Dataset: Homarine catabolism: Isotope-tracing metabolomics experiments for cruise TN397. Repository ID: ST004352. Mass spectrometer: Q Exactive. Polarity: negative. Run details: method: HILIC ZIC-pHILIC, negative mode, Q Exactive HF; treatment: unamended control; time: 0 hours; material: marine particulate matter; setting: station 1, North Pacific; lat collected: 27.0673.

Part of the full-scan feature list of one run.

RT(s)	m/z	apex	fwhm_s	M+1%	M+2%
500	175.0618	2.7e5	5	-	-
500	146.0714	2.4e5	4	-	-
500	90.0086	2.4e5	23	-	-
500	135.0668	1.9e5	4	-	-
500	172.0621	1.7e5	7	-	-
500	189.0776	1.6e5	23	-	-
500	135.0554	1.6e5	11	-	-
500	202.0730	1.6e5	11	-	-
500	177.0775	1.5e5	26	-	-
500	116.0243	1.4e5	31	-	-
500	198.0781	1.2e5	17	-	-
500	110.0430	1.2e5	6	-	-
500	133.0591	1.1e5	17	-	-
500	135.0302	1.1e5	16	-	-
500	225.0891	1.1e5	10	-	-
500	123.0189	8.5e4	9	-	-
500	139.0504	7.9e4	12	-	-
501	96.9106	1.3e5	25	-	-
501	72.0079	9.6e4	18	-	-
502	264.7366	1.5e5	22	-	-
502	114.0186	1.3e5	19	-	-
503	69.0082	1.9e5	18	-	-
503	284.2678	7.5e4	24	-	-
503	80.9023	7.2e4	14	-	-
504	61.0272	1.3e5	5	-	-
504	61.0043	8.7e4	8	-	-
505	330.8618	8.6e4	33	-	-
505	301.6834	6.9e4	21	-	-
507	119.0604	9.0e4	9	-	-
507	78.9307	5.7e4	11	-	-
508	134.0350	3.4e5	15	-	-
508	214.0806	1.2e5	38	-	-
508	151.0504	5.7e4	7	-	-
509	122.0349	3.4e5	11	-	-
509	108.0192	2.1e5	9	-	-
509	200.0937	1.2e5	4	-	-
509	160.0508	1.0e5	13	-	-
509	173.0461	9.4e4	39	-	-
509	135.0302	7.7e4	5	-	-
509	127.0502	7.4e4	25	-	-
509	174.0667	6.3e4	10	-	-
510	98.9657	4.6e5	14	-	-
510	183.0670	6.2e4	8	-	-
510	148.0619	4.9e4	5	-	-
511	113.0345	1.4e5	29	-	-
511	100.9845	1.2e5	61	-	-
511	158.0463	8.5e4	7	-	-
511	116.0706	6.8e4	25	-	-
511	110.0236	5.1e4	13	-	-
511	115.0026	4.5e4	30	-	-
512	63.9994	1.1e5	25	-	-
512	95.9750	8.3e4	62	-	-
513	136.0394	9.0e4	10	-	-
513	101.0345	5.5e4	51	-	-
514	90.9702	1.7e5	62	-	-
514	176.9041	1.0e5	64	-	-
514	255.8817	7.2e4	19	-	-
515	253.8835	9.2e4	18	-	-
516	61.0015	3.7e5	12	-	-
516	213.0737	1.1e5	27	-	-
516	116.0343	4.4e4	7	-	-
517	122.0349	3.9e5	5	-	-
517	66.0085	3.9e5	4	-	-
517	107.0240	2.6e5	18	-	-
517	76.9868	2.0e5	12	-	-
517	149.0460	1.4e5	9	-	-
517	84.0191	1.4e5	5	-	-
517	144.0558	1.4e5	5	-	-
517	76.0028	1.1e5	20	-	-
517	138.0299	1.1e5	20	-	-
517	139.0504	1.0e5	17	-	-
517	184.0621	9.6e4	11	-	-
517	140.0456	9.5e4	14	-	-
517	94.0286	9.4e4	19	-	-
517	98.0348	9.4e4	20	-	-
517	152.0457	9.1e4	6	-	-
517	104.0243	8.6e4	23	-	-
517	148.0620	7.8e4	19	-	-
517	165.0186	7.6e4	20	-	-
517	120.0192	7.5e4	14	-	-
517	82.9598	5.9e4	27	-	-
517	117.0190	5.4e4	5	-	-
518	174.0778	7.2e4	5	-	-
518	156.0558	6.6e4	5	-	-
518	203.0933	5.4e4	6	-	-
519	172.9572	1.5e5	20	-	-
519	332.8595	9.3e4	23	-	-
520	61.0359	1.1e5	19	-	-
520	256.8790	5.1e4	16	-	-
520	154.9465	4.9e4	18	-	-
522	171.1383	4.3e4	19	-	-
524	116.9275	1.4e5	18	-	-
524	115.0502	4.0e4	16	-	-
525	180.0521	1.2e5	12	-	-
525	74.9926	1.2e5	57	-	-
525	123.0190	7.8e4	30	-	-
526	184.0620	6.8e4	20	-	-
526	201.0777	6.4e4	21	-	-
526	228.0696	5.6e4	6	-	-
526	77.9684	5.1e4	41	-	-
526	188.0573	4.6e4	20	-	-
526	178.0616	4.3e4	11	-	-
527	61.0270	8.6e4	28	-	-
527	61.0040	6.3e4	14	-	-
527	204.0885	4.5e4	6	-	-
528	122.0349	2.9e5	18	-	-
528	186.0779	2.3e5	12	-	-
528	198.0781	1.4e5	6	-	-
528	161.0825	9.3e4	30	-	-
528	202.0730	9.1e4	14	-	-
528	119.0604	8.6e4	30	-	-
528	185.0825	6.7e4	25	-	-
528	210.0783	5.7e4	26	-	-
528	188.0929	5.7e4	50	-	-
528	94.0396	5.2e4	13	-	-
528	191.0931	4.9e4	22	-	-
528	117.0185	4.9e4	40	-	-
528	122.0713	4.1e4	7	-	-
528	142.0401	4.1e4	10	-	-
529	61.0365	9.9e4	31	-	-
530	135.9441	3.8e5	35	-	-
530	61.0013	3.7e5	7	-	-
530	61.0174	3.1e5	8	-	-
530	73.0157	6.3e4	55	-	-
530	178.0363	5.4e4	18	-	-
530	91.0389	4.3e4	12	-	-
532	216.0888	6.9e4	32	-	-
532	135.9700	6.7e4	31	-	-
536	183.9510	5.1e4	9	-	-
537	136.0506	3.5e5	32	-	-
537	95.0239	2.1e5	26	-	-
537	151.0617	5.4e4	51	-	-
538	138.8743	1.1e5	35	-	-
538	61.9981	8.4e4	45	-	-
538	162.0777	8.2e4	39	-	-
538	132.8668	7.6e4	23	-	-
538	123.0666	5.5e4	14	-	-
538	100.0029	5.5e4	25	-	-
538	169.8332	5.5e4	32	-	-
538	204.0886	5.5e4	8	-	-
538	129.0296	4.9e4	28	-	-
538	95.0603	4.8e4	28	-	-
538	115.0291	4.5e4	9	-	-
538	142.0400	4.0e4	7	-	-
538	253.8834	4.4e4	17	-	-
539	174.9061	1.1e5	30	-	-
539	133.0146	8.4e4	15	-	-
539	158.0463	6.7e4	18	-	-
539	191.0931	5.6e4	7	-	-
539	96.9208	5.3e4	16	-	-
539	201.1128	4.9e4	5	-	-
541	136.8906	2.0e5	60	-	-
541	134.8642	5.2e4	42	-	-
541	112.0142	4.9e4	46	-	-
542	137.0459	6.1e4	12	-	-
542	471.9433	5.0e4	7	-	-
542	167.8360	5.0e4	37	-	-
542	78.9657	4.7e4	18	-	-
543	186.0182	1.0e5	14	-	-
543	72.9419	8.9e4	7	-	-
543	182.9294	7.3e4	20	-	-
543	193.0726	4.3e4	33	-	-
545	130.9563	3.7e5	28	-	-
546	132.9533	1.5e5	24	-	-
546	244.0826	1.2e5	18	-	-
546	170.9962	8.0e4	23	-	-
546	61.0047	7.9e4	17	-	-
546	135.8938	7.2e4	51	-	-
547	211.9311	6.2e4	12	-	-
547	314.9057	5.3e4	23	-	-
547	242.1038	4.7e4	17	-	-
547	159.9046	4.3e4	17	-	-
548	135.0302	6.4e4	41	-	-
548	140.8714	5.0e4	11	-	-
549	210.9313	4.3e5	29	-	-
549	136.8765	9.3e4	34	-	-
549	288.9090	6.7e4	23	-	-
549	165.0774	5.6e4	24	-	-
549	110.0236	4.8e4	25	-	-
550	150.0664	1.7e5	23	-	-
550	157.9074	1.5e5	27	-	-
550	289.0699	4.2e4	9	-	-
550	480.9090	4.1e4	8	-	-
550	209.9338	1.3e5	20	-	-
550	185.9489	4.2e4	7	-	-
550	93.0447	4.1e4	19	-	-
552	172.0276	8.6e4	30	-	-
552	186.0433	5.5e4	25	-	-
552	137.0459	4.7e4	36	-	-
552	79.0290	4.7e4	8	-	-
552	174.0247	4.5e4	21	-	-
553	155.9103	1.9e5	29	-	-
553	330.9192	1.3e5	27	-	-
553	286.9120	1.2e5	23	-	-
553	312.9086	8.2e4	18	-	-
553	332.9161	7.1e4	19	-	-
554	96.9205	6.3e4	12	-	-
554	276.9316	4.0e4	10	-	-
555	76.9868	1.7e5	14	-	-
556	66.0085	2.6e5	10	-	-
557	128.8911	4.0e5	25	-	-
557	61.0173	2.9e5	9	-	-
557	196.0645	1.5e5	89	-	-
557	97.9720	1.0e5	18	-	-
557	94.0035	5.4e4	25	-	-
557	154.0170	4.5e4	33	-	-
558	61.0012	1.9e5	6	-	-
558	232.9244	6.4e4	17	-	-
559	183.9509	4.1e4	21	-	-
561	70.9449	3.9e5	13	-	-
561	96.9207	7.2e4	9	-	-
561	115.0390	6.4e4	37	-	-
562	122.0349	2.8e5	30	-	-
562	93.0083	2.7e5	43	-	-
562	225.0890	6.7e4	15	-	-
562	258.9210	5.5e4	28	-	-
562	214.0799	4.5e4	12	-	-
563	92.9269	4.9e5	12	-	-
563	61.0361	5.8e4	31	-	-
564	123.0553	1.4e5	30	-	-
564	111.0553	1.1e5	40	-	-
565	61.0270	5.9e4	26	-	-
566	94.9239	3.9e5	35	-	-
566	96.9209	6.9e4	6	-	-
567	128.8911	3.3e5	36	-	-
567	257.9391	2.0e5	8	-	-
567	216.0888	6.8e4	24	-	-
567	194.8035	5.6e4	28	-	-
567	158.0463	4.8e4	16	-	-
568	95.0239	2.1e5	14	-	-
569	98.0348	7.1e4	16	-	-
569	195.0439	5.5e4	6	-	-
569	201.0776	4.9e4	32	-	-
569	185.0826	4.5e4	26	-	-
569	110.0237	4.3e4	22	-	-
569	132.0194	4.2e4	25	-	-
569	169.0513	4.2e4	22	-	-
572	96.9209	6.0e4	7	-	-
574	185.9490	4.6e4	52	-	-
575	214.0808	4.2e4	9	-	-
576	92.9588	6.2e4	46	-	-
578	112.9220	8.4e4	25	-	-
579	156.0559	4.6e4	45	-	-
583	80.9157	4.7e5	31	-	-
586	92.9268	5.1e5	6	-	-
586	61.0361	4.4e4	49	-	-
589	259.9362	6.1e4	6	-	-
591	155.0011	1.5e5	59	-	-
591	99.0188	1.0e5	9	-	-
591	98.0348	4.1e4	7	-	-
594	93.0195	4.2e4	18	-	-
596	99.0187	1.1e5	6	-	-
597	91.0209	6.2e4	36	-	-
598	244.0826	1.5e5	12	-	-
598	187.0971	5.7e4	11	-	-
598	174.0776	4.1e4	21	-	-
599	61.0007	1.7e5	15	-	-
601	61.0166	2.8e5	11	-	-
602	96.9210	6.6e4	37	-	-
604	61.0174	1.3e5	6	-	-
605	128.8911	3.4e5	9	-	-
605	289.0698	1.5e5	11	-	-
605	291.0668	4.7e4	10	-	-
607	61.0020	9.0e4	7	-	-
607	250.0487	6.7e4	85	-	-
608	480.9090	6.8e4	7	-	-
610	123.9482	1.4e5	24	-	-
611	99.0188	7.9e4	18	-	-
611	105.0182	4.4e4	16	-	-
613	61.0167	2.6e5	5	-	-
615	128.8911	3.4e5	6	-	-
616	96.9208	6.8e4	6	-	-
619	91.0290	3.3e5	23	-	-
619	142.0401	4.0e4	40	-	-
621	89.9685	4.7e5	27	-	-
621	61.0174	1.2e5	12	-	-
621	99.0188	8.0e4	9	-	-
622	61.0010	1.1e5	14	-	-
622	80.0242	8.2e4	78	-	-
625	92.9269	5.0e5	4	-	-
629	109.0396	2.7e5	14	-	-
630	154.0171	1.2e5	13	-	-
631	92.9269	4.9e5	5	-	-
631	110.9249	1.8e5	62	-	-
634	94.9239	3.7e5	70	-	-
636	92.9269	5.0e5	13	-	-
636	99.0187	6.5e4	7	-	-
636	695.3340	5.4e4	9	-	-
637	498.3255	5.4e4	21	-	-
640	167.0203	4.5e5	12	9	-
640	408.9877	7.8e4	24	-	-
640	513.9959	6.2e4	27	-	-
640	332.4785	6.0e4	11	-	-
640	487.4940	4.0e4	31	-	-
640	621.9994	7.8e4	25	-	-
640	837.3406	5.1e4	30	-	-
641	245.0431	9.7e4	11	-	-
641	99.0187	7.7e4	4	-	-
641	569.9944	6.0e4	24	-	-
642	94.9239	3.4e5	4	-	-
643	594.4994	5.6e4	12	-	-
643	61.0175	5.1e4	9	-	-
643	498.9910	4.7e4	23	-	-
644	488.4927	7.9e4	21	-	-
644	434.4909	5.9e4	21	-	-
644	499.6567	4.2e4	28	-	-
644	458.9960	4.2e4	29	-	-
645	135.0288	1.4e5	13	-	-
645	305.9770	1.1e5	38	-	-
645	289.0698	6.5e4	11	-	-
645	160.0610	4.2e4	8	-	-
646	123.9482	3.1e5	32	-	-
646	354.9860	2.4e5	26	-	-
646	330.4814	1.7e5	28	-	-
646	383.4847	8.4e4	20	-	-
646	381.4877	6.7e4	21	-	-
646	570.9929	6.0e4	25	-	-
647	329.4829	2.1e5	32	-	-
647	328.4844	1.8e5	33	-	-
647	490.4900	1.0e5	16	-	-
647	436.4880	8.6e4	27	-	-
647	489.4913	8.5e4	20	-	-
647	624.9951	6.9e4	29	-	-
647	491.4884	6.5e4	27	-	-
647	694.0022	6.5e4	24	-	-
647	146.9661	6.3e4	28	-	-
647	696.6652	4.0e4	17	-	-
648	303.9798	2.7e5	38	-	-
648	356.9830	2.2e5	28	-	-
648	250.9764	1.9e5	36	-	-
648	409.9863	1.7e5	31	42	63
648	299.9857	1.5e5	31	-	-
648	199.9697	1.5e5	31	-	-
648	331.4800	1.2e5	29	-	-
648	461.9910	1.1e5	22	-	-
648	517.9899	8.9e4	14	41	55
648	838.0057	8.2e4	16	62	59
648	568.9960	8.1e4	9	-	-
648	252.9734	7.4e4	31	-	-
648	466.9837	7.1e4	28	-	-
648	598.4934	7.0e4	9	-	-
648	492.4872	6.3e4	11	-	-
648	352.9890	5.9e4	24	-	-
648	731.9999	5.8e4	6	-	-
648	695.9987	5.5e4	30	-	-
648	302.9810	4.9e4	15	-	-
648	837.0075	4.8e4	24	-	-
648	785.0031	4.4e4	20	-	-
649	92.9268	4.9e5	9	-	-
649	108.9187	2.2e5	32	-	-
649	116.0243	1.0e5	23	-	-
649	358.9801	1.0e5	26	-	-
649	327.4859	9.2e4	27	-	-
649	157.0098	8.9e4	11	-	-
649	622.9980	7.9e4	26	-	-
649	595.4977	7.2e4	19	-	-
649	693.3359	5.8e4	11	-	-
649	625.9933	5.2e4	19	-	-
649	516.6582	5.1e4	6	123	-
649	131.0008	4.7e4	15	-	-
649	497.6590	4.4e4	21	-	-
650	144.9690	4.1e5	38	-	-
650	462.9897	2.5e5	26	38	78
650	106.9216	2.2e5	38	-	-
650	460.9926	1.5e5	32	-	-
650	174.0766	8.0e4	10	-	-
650	694.6684	7.4e4	13	-	-
650	597.4948	6.9e4	22	-	-
650	542.4943	6.1e4	10	-	-
650	99.0188	5.8e4	9	-	-
650	599.4922	4.6e4	18	-	-
650	553.9907	4.3e4	9	-	-
650	640.9989	4.1e4	19	-	-
650	551.3288	4.1e4	6	-	-
651	301.9828	3.1e5	38	-	-
651	544.4915	5.8e4	13	-	-
651	384.4833	5.4e4	33	-	-
651	438.4849	4.9e4	24	-	-
652	246.9823	1.9e5	38	-	-
652	127.9424	1.2e5	31	-	-
652	357.9816	9.1e4	25	-	-
653	91.9656	1.4e5	35	-	-
653	435.4896	7.6e4	21	-	-
653	543.4931	6.4e4	25	-	-
653	514.9943	4.6e4	27	-	-
653	217.0482	4.5e4	12	-	-
654	125.9453	3.2e5	32	-	-
654	123.9482	3.2e5	7	-	-
654	355.9844	1.7e5	33	-	-
654	407.9891	1.4e5	27	-	-
654	623.9963	1.2e5	23	-	-
654	515.9928	1.1e5	30	-	-
654	596.4963	9.6e4	23	-	-
654	836.0092	9.4e4	18	-	-
654	437.4863	8.7e4	21	-	-
654	382.4861	8.3e4	21	-	-
654	110.9157	8.2e4	39	-	-
654	353.9876	6.8e4	29	-	-
654	730.0036	5.2e4	15	58	-
654	385.4821	4.2e4	13	-	-
